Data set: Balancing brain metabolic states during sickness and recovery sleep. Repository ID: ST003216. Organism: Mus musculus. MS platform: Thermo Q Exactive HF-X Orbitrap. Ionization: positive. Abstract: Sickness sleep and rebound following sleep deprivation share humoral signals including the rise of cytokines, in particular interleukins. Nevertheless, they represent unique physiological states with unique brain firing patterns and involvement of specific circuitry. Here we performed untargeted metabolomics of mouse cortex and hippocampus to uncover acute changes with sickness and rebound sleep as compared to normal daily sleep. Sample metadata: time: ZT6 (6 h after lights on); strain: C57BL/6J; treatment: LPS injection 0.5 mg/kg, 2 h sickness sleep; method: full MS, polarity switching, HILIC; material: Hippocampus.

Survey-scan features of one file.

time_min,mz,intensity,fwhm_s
11.34,714.724,4.2e5,6
11.34,176.983,3.4e5,9
11.36,659.900,4.0e5,7
11.38,176.976,3.2e6,26
11.38,176.967,2.7e6,7
11.38,193.993,1.0e6,18
11.38,176.978,9.9e5,19
11.38,352.925,8.2e5,21
11.38,195.977,7.4e5,35
11.38,709.933,6.8e5,17
11.38,212.101,6.3e5,95
11.38,95.997,6.3e5,6
11.38,194.007,3.4e5,22
11.38,105.074,3.1e5,53
11.40,190.050,5.5e5,182
11.40,354.914,3.9e5,26
11.41,710.505,3.2e5,15
11.41,111.008,3.0e5,10
11.41,178.950,2.9e5,21
11.43,139.003,1.1e6,9
11.43,129.018,1.1e6,9
11.43,659.746,7.0e5,8
11.43,147.029,6.1e5,8
11.43,193.034,4.4e5,8
11.43,157.013,4.0e5,7
11.43,194.005,3.8e5,26
11.45,132.102,2.8e6,84
11.45,124.097,2.3e6,149
11.45,176.951,1.8e6,7
11.45,265.111,8.1e5,18
11.47,710.076,5.6e5,11
11.47,95.997,4.7e5,21
11.47,122.071,4.6e5,11
11.51,212.089,5.1e5,15
11.53,122.081,2.9e6,21
11.53,74.096,7.2e5,53
11.54,341.003,1.4e6,8
11.54,516.967,4.9e5,9
11.54,406.145,4.7e5,8
11.54,212.120,4.3e5,60
11.54,414.862,3.6e5,37
11.56,178.975,2.8e6,16
11.56,322.992,2.4e6,8
11.56,614.772,5.3e5,10
11.56,714.559,3.5e5,8
11.56,114.055,3.2e5,68
11.58,316.914,4.5e5,10
11.58,224.076,3.8e5,9
11.60,176.967,1.9e6,8
11.60,333.940,8.0e5,8
11.60,193.993,7.5e5,12
11.62,212.090,5.3e5,9
11.62,212.090,5.1e5,16
11.62,492.877,3.8e5,10
11.64,130.050,4.8e6,8
11.64,193.976,6.1e5,6
11.64,306.075,4.8e5,10
11.66,135.101,3.0e6,10
11.68,124.087,2.2e6,13
11.68,175.144,1.2e6,11
11.69,152.071,7.1e5,37
11.71,176.966,1.8e6,20
11.73,176.990,1.6e6,11
11.73,424.101,2.7e5,7
11.75,124.087,2.0e6,6
11.77,176.951,1.2e6,7
11.77,334.924,3.5e5,78
11.79,434.880,3.1e5,22
11.81,98.984,2.2e6,19
11.81,275.943,5.7e5,20
11.81,258.916,4.0e5,21
11.81,714.724,3.0e5,13
11.82,135.101,3.2e6,10
11.82,176.952,1.4e6,15
11.82,321.912,1.1e6,19
11.82,178.134,5.9e5,21
11.82,352.882,4.1e5,9
11.84,203.150,3.9e6,12
11.84,212.089,4.5e5,15
11.84,632.813,3.4e5,17
11.86,193.993,6.2e5,18
11.86,212.121,3.8e5,9
11.86,456.849,3.7e5,26
11.88,176.967,1.5e6,21
11.90,193.993,5.5e5,32
11.90,204.153,3.1e5,10
11.92,104.071,5.3e6,18
11.92,176.990,1.4e6,12
11.92,406.145,6.7e5,7
11.92,176.954,5.4e5,7
11.92,194.020,5.1e5,11
11.92,352.989,3.9e5,11
11.96,212.089,4.4e5,13
11.96,176.983,3.0e5,4
11.99,341.003,1.1e6,9
12.01,238.024,3.9e5,18
12.01,516.967,3.6e5,10
12.01,352.881,3.4e5,12
12.05,176.952,1.2e6,6
12.05,176.985,3.7e5,16
12.07,124.087,2.4e6,36
12.09,98.984,2.0e6,3
12.09,397.920,5.4e5,65
12.09,212.089,3.7e5,13
12.10,189.160,4.4e6,4
12.10,98.984,2.2e6,16
12.10,176.990,1.3e6,9
12.10,194.020,4.9e5,12
12.10,193.993,4.6e5,22
12.10,212.120,3.7e5,11
12.16,130.050,3.8e6,7
12.16,176.951,1.2e6,7
12.18,104.070,5.5e6,6
12.18,135.101,3.4e6,22
12.20,84.081,4.1e5,13
12.22,176.952,1.2e6,7
12.22,102.091,7.5e5,37
12.24,128.107,2.4e6,21
12.24,130.086,1.1e6,16
12.25,176.954,7.9e5,7
12.25,95.997,3.5e5,12
12.29,176.990,1.2e6,13
12.29,194.019,4.5e5,15
12.29,212.120,3.8e5,15
12.31,104.071,5.5e6,11
12.31,352.988,3.6e5,15
12.33,98.984,2.0e6,7
12.35,132.102,2.8e6,17
12.37,86.060,2.3e6,33
12.37,176.952,1.1e6,13
12.38,103.087,6.4e5,12
12.38,100.112,4.4e5,25
12.40,130.050,4.1e6,24
12.40,401.879,5.3e5,15
12.40,352.882,3.8e5,72
12.44,212.089,4.6e5,28
12.44,213.095,4.3e5,94
12.46,122.081,2.9e6,13
12.46,132.102,2.8e6,18
12.46,212.070,3.8e5,17
12.48,135.101,3.4e6,19
12.50,95.997,2.9e5,28
12.53,176.967,1.2e6,27
12.55,128.107,2.5e6,25
12.57,122.081,3.1e6,9
12.57,124.087,2.2e6,38
12.57,191.139,9.4e5,12
12.59,114.066,3.2e6,22
12.61,176.974,2.5e6,8
12.61,98.984,1.7e6,16
12.61,194.000,1.2e6,7
12.61,712.848,2.8e5,12
12.63,176.957,3.2e5,15
12.65,130.050,3.9e6,8
12.67,163.133,9.6e5,915
12.68,176.967,1.3e6,6
12.68,176.991,9.4e5,31
12.68,304.066,3.5e5,9
12.68,194.020,3.5e5,24
12.70,322.076,3.3e6,9
12.70,116.071,7.2e5,17
12.70,133.097,6.7e5,12
12.72,135.102,3.1e6,8
12.72,212.121,3.5e5,24
12.72,352.990,3.1e5,46
12.78,176.967,1.1e6,10
12.78,352.923,5.4e5,61
12.78,212.089,4.7e5,41
12.78,193.993,4.6e5,24
12.80,176.953,8.1e5,6
12.80,176.978,3.8e5,6
12.81,98.984,1.8e6,7
12.83,144.102,2.6e6,3
12.83,352.947,4.8e5,22
12.85,513.056,3.4e5,11
12.87,194.084,4.5e6,90
12.87,132.102,2.5e6,18
12.87,123.594,1.1e6,10
12.87,72.081,6.9e5,18
12.87,95.997,3.2e5,16
12.89,144.102,3.0e6,8
12.89,98.984,1.9e6,7
12.89,212.090,4.2e5,29
12.89,84.081,3.6e5,11
12.91,137.071,2.2e6,6
12.93,194.020,3.2e5,21
12.95,352.946,4.8e5,30
12.96,130.050,3.7e6,17
12.96,255.097,3.8e5,15
12.98,158.961,4.5e6,120
13.02,193.993,4.6e5,28
13.04,137.071,5.1e6,11
13.04,122.081,3.5e6,30
13.04,114.066,3.2e6,16
13.04,124.097,2.5e6,99
13.04,128.107,2.4e6,31
13.04,132.102,2.4e6,11
13.04,86.060,1.4e6,13
13.04,107.070,8.1e5,587
13.04,166.144,2.8e5,100
13.08,336.914,4.1e5,9
13.10,91.054,1.1e6,208
13.10,193.993,4.0e5,29
13.11,193.993,3.8e5,35
13.17,352.922,5.1e5,25
13.17,212.071,3.4e5,47
13.19,232.165,3.7e5,12
13.26,213.095,3.7e5,156
13.26,352.988,2.8e5,18
13.30,217.998,5.5e6,6
13.32,130.050,3.7e6,16
13.32,95.997,2.7e5,36
13.34,212.100,4.5e5,89
13.36,147.113,1.6e6,3
13.36,352.948,4.4e5,22
13.38,114.066,3.0e6,16
13.39,130.086,2.4e6,4
13.43,176.967,1.0e6,33
13.43,148.060,3.9e5,133
13.43,193.976,3.1e5,13
13.45,135.101,3.4e6,9
13.45,252.163,3.2e5,9
13.47,130.050,3.3e6,13
13.47,122.081,3.2e6,51
13.47,132.102,2.5e6,20
13.47,176.968,9.5e5,11
13.47,176.952,7.8e5,15
13.49,130.086,5.2e6,10
13.49,499.040,2.6e6,11
13.49,675.004,1.1e6,10
13.49,323.076,7.2e5,11
13.49,850.967,5.9e5,10
13.51,104.070,6.0e6,26
13.51,155.127,3.7e6,11
13.51,84.081,2.3e6,11
13.51,507.054,7.8e5,11
13.51,90.095,7.1e5,11
13.51,683.018,2.9e5,9
13.53,137.103,1.2e6,10
13.56,114.066,2.9e6,7
13.56,124.097,2.1e6,4
13.56,176.990,7.9e5,12
13.56,212.120,3.6e5,11
13.58,130.050,3.4e6,6
13.66,118.086,5.9e6,8
13.66,176.952,7.3e5,21
13.66,122.076,3.5e5,12
13.68,98.984,1.6e6,9
13.68,212.070,3.3e5,21
13.68,193.976,2.7e5,21
13.69,130.589,5.0e5,13
13.69,194.004,2.8e5,7
13.71,592.833,2.9e6,9
13.71,433.896,2.3e6,10
13.71,274.959,1.2e6,10
13.71,768.797,1.0e6,11
13.71,260.171,2.8e5,15
13.73,609.860,3.7e5,10
13.75,176.967,8.8e5,12
13.75,944.761,4.3e5,11
13.77,128.107,2.1e6,34
13.77,124.087,1.8e6,36
13.77,434.891,3.8e5,11
13.79,104.071,5.3e6,10
13.79,417.865,1.2e6,9
13.81,352.923,4.3e5,25
13.83,593.828,3.1e5,12
13.84,513.862,2.6e6,11
13.84,354.925,1.4e6,9
13.84,194.003,3.7e5,52
13.84,496.836,3.6e5,9
13.86,848.763,9.3e5,9
13.86,176.990,8.2e5,15
13.86,689.826,8.0e5,11
13.86,176.977,7.1e5,9
13.86,672.800,6.4e5,10
13.86,176.978,4.0e5,9
13.90,194.084,4.3e6,16
13.90,160.076,2.1e6,29
13.90,128.107,1.9e6,31
13.90,177.102,6.4e5,29
13.90,212.120,3.6e5,19
13.90,95.997,2.8e5,26
13.92,212.090,5.1e5,48
13.94,98.984,1.6e6,15
13.96,176.116,5.6e5,10
13.96,158.092,3.6e5,11
13.97,116.071,6.3e5,22
13.97,212.089,4.6e5,26
13.97,184.130,4.2e5,11
13.97,130.097,3.9e5,10
13.97,193.993,3.7e5,22
13.97,175.114,2.9e5,12
13.99,184.124,1.0e6,13
13.99,352.922,4.4e5,22
14.03,114.066,3.1e6,27
14.03,129.127,3.4e5,497
14.09,194.084,4.3e6,11
14.09,176.952,8.2e5,25
14.09,352.947,4.9e5,56
14.09,212.070,3.7e5,26
14.09,352.881,3.0e5,26
14.11,101.060,8.0e5,408
14.12,130.050,4.0e6,20
14.16,114.066,3.2e6,8
14.16,176.990,7.3e5,6
14.18,352.923,5.1e5,26
14.18,352.987,2.9e5,8
14.20,176.967,1.0e6,24
14.20,193.993,3.5e5,25
14.24,104.070,6.2e6,26
14.24,135.101,3.8e6,27
14.24,114.066,3.5e6,17
14.24,124.097,2.7e6,40
14.24,143.107,1.7e6,285
14.24,86.060,1.4e6,93
14.26,98.984,1.6e6,10
14.26,176.952,7.3e5,9
14.26,902.795,2.7e5,76
14.31,124.087,1.6e6,12
14.31,176.989,7.2e5,7
14.31,212.089,4.4e5,20
14.33,176.967,7.0e5,13
14.35,194.084,4.3e6,20
14.35,122.081,3.2e6,25
14.35,212.119,3.3e5,9
14.37,176.991,7.2e5,7
14.39,352.947,4.1e5,46
14.44,130.050,3.8e6,13
14.44,176.989,5.4e5,7
14.48,122.081,2.9e6,6
14.48,98.984,1.6e6,20
14.48,124.087,1.5e6,9
14.48,176.967,8.8e5,24
14.48,726.830,4.8e5,107
14.52,135.101,2.9e6,4
14.54,217.998,5.0e6,17
14.54,114.066,3.2e6,7
14.54,128.107,1.6e6,147
14.56,176.953,7.0e5,6
14.57,130.050,3.6e6,3
14.59,352.922,4.8e5,31
14.59,193.993,3.4e5,36
14.61,104.071,4.6e6,8
14.61,904.770,7.9e5,108
14.61,176.968,6.9e5,4
14.61,176.951,6.0e5,8
14.65,217.998,4.9e6,7
14.65,194.084,4.4e6,11
14.67,114.066,3.2e6,10
14.69,124.097,2.3e6,33
14.69,212.101,4.0e5,25
14.74,536.884,6.2e5,250
14.76,98.984,1.5e6,15
14.78,217.998,4.6e6,6
14.78,132.102,2.4e6,26
14.80,198.953,4.4e6,154
14.82,104.070,5.1e6,17
14.82,176.952,7.1e5,13
14.86,114.066,2.9e6,12
14.86,124.097,2.2e6,13
14.87,158.961,3.9e6,56
14.87,352.922,4.8e5,55
14.93,124.087,1.3e6,28
14.93,176.952,6.9e5,16
14.93,194.003,2.8e5,21
14.95,728.806,8.6e5,110
14.97,132.102,2.2e6,7
14.97,176.990,6.8e5,6
15.01,217.998,4.3e6,12
15.01,176.991,6.1e5,8
15.01,212.089,4.4e5,17
15.02,104.070,5.1e6,21
15.02,176.967,8.1e5,15
15.02,193.993,3.4e5,36
15.06,124.097,2.5e6,7
15.06,98.984,1.5e6,13
15.06,352.924,4.2e5,22
15.06,212.101,3.5e5,20
15.06,352.880,2.7e5,44
15.10,394.891,8.4e5,206
15.10,176.990,6.9e5,6
15.10,212.089,4.5e5,21
15.10,193.993,3.5e5,20
15.10,352.987,3.0e5,12
15.12,176.953,6.0e5,4
15.14,194.004,3.2e5,4
15.14,212.121,3.1e5,15
15.16,217.998,4.6e6,12
15.16,132.102,2.5e6,41
15.17,114.066,3.2e6,6
15.21,194.084,4.4e6,37
15.21,124.097,2.3e6,9
15.23,130.050,3.4e6,26
15.23,114.066,3.1e6,5
15.27,176.952,6.6e5,10
15.27,194.001,6.3e5,10
15.29,124.097,2.5e6,24
15.31,552.844,2.1e6,239
15.31,411.917,4.2e5,111
